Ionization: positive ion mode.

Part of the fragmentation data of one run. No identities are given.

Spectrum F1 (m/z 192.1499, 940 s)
165.0144:10 162.0622:13 149.9423:6 149.9303:17 136.0469:11 135.0826:8 135.0444:100 134.0686:24 133.0867:9 133.0649:55 122.0360:9 121.9616:10 111.0798:8 108.9060:5 107.0460:40 106.0731:8 105.0868:7 105.0790:8 105.0703:47 97.9497:4 91.0561:8 90.0466:8 79.0547:26

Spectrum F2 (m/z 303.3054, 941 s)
301.1586:10 301.1454:11 288.1391:15 288.1079:10 285.1689:13 285.1353:8 280.8860:17 271.0751:13 270.9390:14 268.1969:10 267.1500:8 258.1643:10 257.2305:12 249.2308:10 249.0834:13 248.8684:10 245.0770:11 244.0954:16 231.8986:11 226.1395:12 222.2224:12 215.1236:13 212.2339:23 203.1372:12 193.0546:9 179.1077:10 173.1109:12 136.0576:11 135.1147:7 129.9931:12 114.0733:11 113.0589:100 98.0648:9 95.0534:12 88.0460:13 85.1048:11

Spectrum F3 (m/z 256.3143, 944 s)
254.1243:18 240.1010:20 239.1342:13 237.1828:16 237.0720:14 231.0834:11 229.1583:11 227.2597:12 223.1727:10 217.8829:17 213.1031:19 211.0944:11 208.0848:19 205.1231:14 203.0238:12 200.1353:23 200.0638:15 200.0378:10 197.8915:18 197.1256:14 196.0246:12 193.0716:17 179.1159:19 169.1618:10 159.9722:38 153.1611:15 150.0755:17 145.1838:18 144.1730:100 135.0826:17 133.0902:17 125.0202:20 118.0643:18 116.9872:16 113.9883:11 97.1076:19

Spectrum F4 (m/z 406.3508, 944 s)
404.3455:3 403.0905:3 401.0738:3 391.3596:4 361.3537:4 361.3485:6 361.3326:15 361.3078:4 360.3250:100 351.2511:4 331.1903:4 330.2104:3 325.2939:3 325.2763:5 325.2608:3 320.2144:4 306.2407:3 295.2241:3 281.9955:3 277.8239:3 277.1425:3 274.1638:3 266.1826:3 237.8694:3 237.1663:3 219.8827:3 207.1430:3 195.1202:20 172.1214:4 169.2041:6 141.9438:4 140.0714:4 133.0877:5 131.1021:3 89.0593:8 85.1034:3

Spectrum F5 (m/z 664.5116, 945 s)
644.4392:20 528.3683:22 511.0023:15 497.3564:15 496.2790:24 496.2724:35 470.3332:20 400.8132:16 400.7887:15 377.2556:22 363.0893:17 339.9590:15 337.2239:25 328.2688:15 313.7273:27 291.2193:41 284.7451:17 284.7063:15 279.1808:23 256.1832:15 233.1875:37 233.1776:35 204.1574:16 203.1281:38 200.1245:15 195.1404:16 192.1517:26 175.1342:45 159.1393:22 159.1175:15 137.1078:17 117.0985:24 117.0897:35 99.0816:22 97.0653:20 87.0442:100

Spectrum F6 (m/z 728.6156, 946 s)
712.5790:4 712.5590:3 711.5624:35 710.7316:3 710.6624:3 710.6093:3 710.5552:77 550.5085:3 549.5083:17 548.5049:51 533.5080:2 532.5134:7 531.5370:2 531.4891:4 530.4912:15 368.3166:4 350.3031:4 338.3141:3 338.2999:4 294.2877:13 278.2740:3 277.2729:28 276.3115:4 276.2980:8 276.2683:100 273.2567:3 272.2553:13 264.2657:5 260.2505:4 259.2785:4 259.2424:17 254.2487:3 135.1179:2 109.1031:3 96.0829:6 85.0264:3

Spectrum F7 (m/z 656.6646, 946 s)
639.6238:20 639.5327:11 639.3146:10 638.6270:42 638.6047:28 638.5984:26 636.3671:9 621.5928:10 620.6033:23 612.0083:11 497.1175:9 415.2535:10 399.3618:9 373.1310:9 353.1933:9 337.0215:10 323.2760:9 300.2937:18 293.3072:9 284.6960:10 283.2862:38 282.2828:100 270.3145:9 270.2994:11 270.2823:17 266.1826:11 265.2705:23 264.2853:24 264.2714:19 239.9872:9 228.2646:9 203.1285:11 173.1089:9 158.0860:10 141.0742:10 107.0956:9

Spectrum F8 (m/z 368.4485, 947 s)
366.3285:61 366.2465:79 366.1791:68 352.1181:68 351.1565:53 349.3000:53 333.0818:61 327.2239:63 326.3163:71 325.2732:100 320.2336:79 310.2884:55 305.1781:61 305.1620:61 295.9953:66 286.9243:74 286.8568:50 277.2394:68 271.0273:63 265.1177:76 238.1008:66 218.8896:84 203.0674:53 172.1395:79 172.1254:82 170.0370:58 157.1002:74 142.9367:76 133.0514:95 107.0845:76 101.0586:55

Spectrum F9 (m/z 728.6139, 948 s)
712.5624:6 711.6373:3 711.5969:7 711.5573:36 710.6309:3 710.5549:73 567.5248:3 566.5171:5 550.5143:4 549.5106:33 548.5067:51 532.5248:2 532.4966:2 531.5228:2 531.4982:7 530.4923:19 368.3155:6 350.3209:3 350.3021:3 338.3086:3 294.2943:4 294.2800:8 277.3150:2 277.2708:20 277.2498:3 276.3200:3 276.2681:100 273.2609:2 272.2583:10 259.2401:12 247.2404:3 147.1180:6 119.0854:2 111.1164:2 108.0800:4 95.0857:2

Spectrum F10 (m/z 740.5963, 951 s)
738.5776:2 728.5490:1 724.5192:3 723.8091:2 723.5935:2 723.5433:2 723.5220:3 649.3997:2 599.4995:3 543.8522:2 441.4299:2 428.0571:3 404.0992:2 355.3370:1 311.3135:2 311.2848:3 310.2858:23 309.3025:8 309.2787:100 309.1660:2 294.7036:2 263.2188:2 258.1643:2 234.1841:1 209.0222:2 195.1468:1 177.1158:2 151.1504:3 147.1159:1 141.1251:2 137.1275:1 137.1060:1 134.0906:2 133.0867:2 117.0883:1 89.0583:4

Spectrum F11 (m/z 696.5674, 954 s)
694.6003:2 681.6804:2 681.5157:2 680.5153:3 680.4832:2 679.4998:6 641.2023:1 636.4664:1 547.8186:1 530.2933:1 430.3303:1 400.1178:1 359.1039:2 336.3046:2 335.2702:1 329.3236:2 313.7279:2 310.3397:2 310.2872:12 310.2737:8 309.3588:2 309.3297:4 309.2793:100 309.1784:2 308.2397:1 299.7231:1 291.1952:1 271.2087:2 184.9525:1 175.1317:3 174.0355:2 166.1549:2 161.1301:1 133.0849:2 117.0888:2 89.0597:5

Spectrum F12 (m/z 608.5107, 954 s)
593.4484:1 592.4588:5 592.4284:2 591.5068:1 591.4800:3 591.4452:19 439.0872:2 419.9956:1 418.9897:3 357.0658:2 355.0714:15 344.9830:2 311.2851:2 310.3500:1 310.3235:2 310.3091:3 310.2822:27 309.3377:2 309.3146:7 309.2783:100 309.1953:3 309.1758:1 299.0606:6 286.0337:1 286.0158:2 285.0114:6 239.0966:5 221.1386:2 177.1113:2 167.0510:2 149.0428:1 133.0987:1 133.0835:3 111.1153:1 95.0842:2 89.0596:3

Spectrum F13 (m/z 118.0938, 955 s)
116.0685:27 115.0531:20 104.9064:6 102.0908:37 86.1053:67 86.0972:100

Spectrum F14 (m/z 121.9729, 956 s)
109.0563:32 107.0845:36 107.0725:37 101.9872:6 95.0602:100 90.0060:11 73.9488:11

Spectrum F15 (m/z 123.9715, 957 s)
122.1104:13 122.0966:100 121.9700:29 121.0891:23 96.0635:15 95.0599:30 95.0325:21 78.9704:8 78.0332:16

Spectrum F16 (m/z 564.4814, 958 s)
564.4756:11 547.4658:9 547.4448:7 547.4151:18 499.0102:6 459.1033:6 438.7900:7 415.2348:6 384.1042:5 382.0937:5 323.2843:6 320.8036:5 310.2831:22 309.3130:9 309.2978:13 309.2800:100 309.2565:6 298.3598:7 298.3372:12 294.1861:5 293.1800:9 289.1794:5 285.8725:6 282.2784:5 270.1409:6 259.0727:6 249.1317:5 237.1122:23 215.1416:5 209.1184:11 201.0524:5 191.1069:5 187.1177:6 153.0475:6 135.1040:6 98.9765:7

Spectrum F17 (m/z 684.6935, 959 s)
684.6883:50 667.6789:16 667.6306:25 666.6595:52 666.6448:50 666.6218:24 648.6399:15 531.3993:16 432.0911:17 430.0945:34 429.0864:68 371.1052:19 360.0256:48 359.0251:77 355.0944:17 355.0679:17 329.3267:18 328.3226:69 311.3453:19 311.3044:17 310.3073:73 300.2893:37 299.0782:16 299.0604:23 295.0994:14 293.2870:26 292.3011:62 285.0083:56 282.2790:100 265.2699:16 264.2726:63 240.0954:22 239.0955:51 225.0437:32 215.1371:14 167.0564:27

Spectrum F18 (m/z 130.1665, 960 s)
123.9681:24 121.9680:100 120.9628:34 102.9479:22 99.0405:6 88.1092:31 86.1005:20 83.0582:21 75.9539:21

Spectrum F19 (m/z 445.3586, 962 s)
443.3328:42 443.3102:38 428.3239:35 427.3214:100 427.3059:36 411.3222:80 409.3110:71 402.3376:32 401.3056:38 385.0739:27 362.8473:29 343.2562:56 341.0602:30 316.2737:29 302.8719:26 299.2648:26 299.2370:26 285.1820:98 284.1771:28 203.1983:26 203.1223:26 201.1675:27 197.1328:29 195.1233:25 193.0950:28 175.0904:24 167.0361:29 163.1104:34 155.0996:34 149.1344:68 149.0308:46 145.1048:42 132.0978:30 131.0881:24 119.0878:39 105.0680:48

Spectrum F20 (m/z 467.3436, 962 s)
465.2653:71 451.4177:51 451.3498:71 450.3157:100 431.4489:51 419.0962:51 409.3012:53 401.1934:49 385.1761:47 384.2873:49 379.1639:47 366.0942:55 363.8131:47 356.2350:53 342.2605:47 321.2315:53 309.0681:49 283.1664:63 265.1820:47 265.1372:47 255.0696:49 253.0200:63 242.2764:57 239.1508:53 231.9359:55 227.0313:51 221.1557:47 221.1307:47 220.9964:55 178.9930:47 165.0635:57 151.1012:65 151.0786:71 150.9789:59 141.1742:51 93.0699:53

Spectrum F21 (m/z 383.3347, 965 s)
381.3520:15 381.2205:15 352.1871:14 339.3666:15 338.3817:27 338.3426:100 336.2099:14 325.3271:15 324.3338:15 310.1725:14 296.0612:17 293.0660:13 273.0251:21 266.1052:12 253.2295:14 253.0663:12 251.1825:13 248.8733:13 247.1399:12 219.0527:12 212.1946:15 209.2192:15 207.0967:14 193.0865:12 192.0010:14 175.1289:13 175.0560:16 175.0337:15 168.9568:15 162.9013:13 157.0829:13 153.0891:15 132.9885:19 107.9655:12 106.0731:13 103.0769:12

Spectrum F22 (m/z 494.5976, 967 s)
478.8773:11 477.8292:18 471.3709:14 444.8393:11 441.3109:14 433.3397:12 383.1268:14 360.8060:11 341.0636:11 321.8152:27 307.2730:14 303.2370:11 298.3550:35 290.9315:11 283.1664:12 271.3266:29 270.3397:11 270.3176:100 268.2995:29 251.1898:14 242.2866:36 225.0841:14 224.0953:11 219.8782:22 206.1527:13 186.1098:14 185.0837:11 156.9889:12 143.0722:13 134.9990:13 133.0936:18 133.0849:23 123.0545:11

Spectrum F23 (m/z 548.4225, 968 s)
548.4251:3 528.3853:3 485.2870:3 472.3239:3 470.3346:5 395.2626:3 381.0491:4 365.1955:3 346.1615:7 337.1692:4 324.1464:13 323.1935:3 323.1497:24 307.1453:4 306.1682:5 306.1434:37 305.1394:100 300.2243:3 298.3475:15 296.3294:3 291.2175:3 290.7226:3 279.1755:4 233.1697:4 212.0274:3 211.0264:16 203.1282:10 194.0193:3 193.0275:14 193.0118:71 175.1352:8 157.1243:4 135.1022:3 117.0908:4 99.0816:3 87.0436:13

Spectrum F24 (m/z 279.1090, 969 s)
245.0842:4 231.0974:4 227.9017:4 220.0780:3 219.0565:36 217.7880:2 216.1374:3 201.0453:17 193.0121:4 192.9610:5 185.1337:3 185.0441:4 183.0773:4 183.0359:4 173.0697:7 173.0521:23 171.0329:8 167.0323:10 166.0740:3 163.1241:3 154.0813:4 153.0683:3 150.0380:4 150.0267:6 149.0231:100 148.9412:2 135.1147:4 130.0927:4 128.0648:5 121.0403:4 121.0251:6 109.1026:3 97.0865:3 96.9191:3 93.0684:3 92.0580:3

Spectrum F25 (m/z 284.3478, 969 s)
284.3481:100 282.1009:8 277.0177:4 268.1293:11 267.1776:7 249.8959:8 247.1158:12 239.2573:5 236.8764:7 233.9007:6 231.0648:11 230.1257:8 227.8901:10 213.1277:7 197.1041:12 191.1472:13 189.0871:14 149.1056:14 132.9808:4 113.8837:6 103.0536:13 90.9787:9

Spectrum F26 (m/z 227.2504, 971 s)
225.1323:23 223.1133:13 219.2566:9 209.1417:23 200.1115:22 200.0920:16 199.1058:16 185.9907:17 185.0566:23 182.9137:15 180.0164:16 161.9707:11 160.9631:20 157.1750:21 148.8141:8 137.0971:19 133.9694:18 129.0941:25 124.1164:18 123.1173:24 120.0872:10 118.9668:34 109.1004:55 108.0721:21 97.0246:16 96.0905:14 95.0856:100 90.9743:29

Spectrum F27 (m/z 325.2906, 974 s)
323.3174:59 306.2327:37 306.1845:41 292.0580:66 290.0418:51 284.0816:39 280.9092:85 279.0930:68 275.2752:34 269.0023:59 265.2344:61 257.2281:56 253.9340:49 251.9255:51 237.1428:44 235.1714:49 223.0081:56 219.0663:66 211.1745:63 201.0506:100 196.0610:71 189.0829:68 170.0550:76 169.0623:51 160.0322:71 159.1175:59 157.1309:37 121.1363:37 110.0593:51 109.1010:61

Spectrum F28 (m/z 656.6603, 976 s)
656.6665:30 640.6248:11 639.6182:49 638.6503:7 638.6036:82 590.4747:6 589.5114:10 588.5014:13 569.3881:8 404.2193:6 398.3499:7 356.3607:15 324.3339:7 318.2917:9 313.2712:14 301.2982:9 300.2880:41 283.2827:31 282.3126:12 282.2805:100 270.2795:19 269.1731:11 265.2679:19 265.2484:14 264.2651:39 258.8215:6 254.2829:14 240.2220:7 227.1412:7 191.1799:11 176.9182:6 158.0437:6 155.0977:8 141.1251:6 135.9987:7 97.1046:6

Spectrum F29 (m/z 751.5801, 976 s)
751.5814:53 750.0470:34 749.2272:46 645.4630:53 585.3596:39 575.4920:30 564.4135:38 538.8871:28 537.7079:33 458.8344:30 416.8116:31 415.8184:31 372.2740:27 343.2837:34 342.7404:50 339.2877:44 337.2255:45 285.2465:27 285.2025:35 273.2065:27 270.7098:32 262.2065:27 215.1596:31 175.1492:32 175.1340:100 175.1228:31 156.0390:28 133.0885:29 117.0903:83 115.0777:28 108.0864:30 101.0932:39 101.0717:48 100.0838:27 99.0798:56 87.0479:74

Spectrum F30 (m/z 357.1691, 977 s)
355.2562:39 342.0934:28 341.0919:29 341.0664:31 340.1680:32 332.9449:39 328.0608:39 327.0468:40 326.0177:36 323.2733:40 321.2782:46 317.2082:36 316.1594:32 315.1096:32 302.0732:47 301.1295:47 294.3279:39 277.2140:42 268.9747:43 250.1960:46 228.1999:26 227.0844:36 207.1540:40 206.9183:40 199.0626:29 197.0590:38 165.1265:32 165.0635:35 150.1336:31 121.1043:36 107.9862:39 104.0802:42 103.0909:39 103.0744:100 95.0922:42 95.0817:38
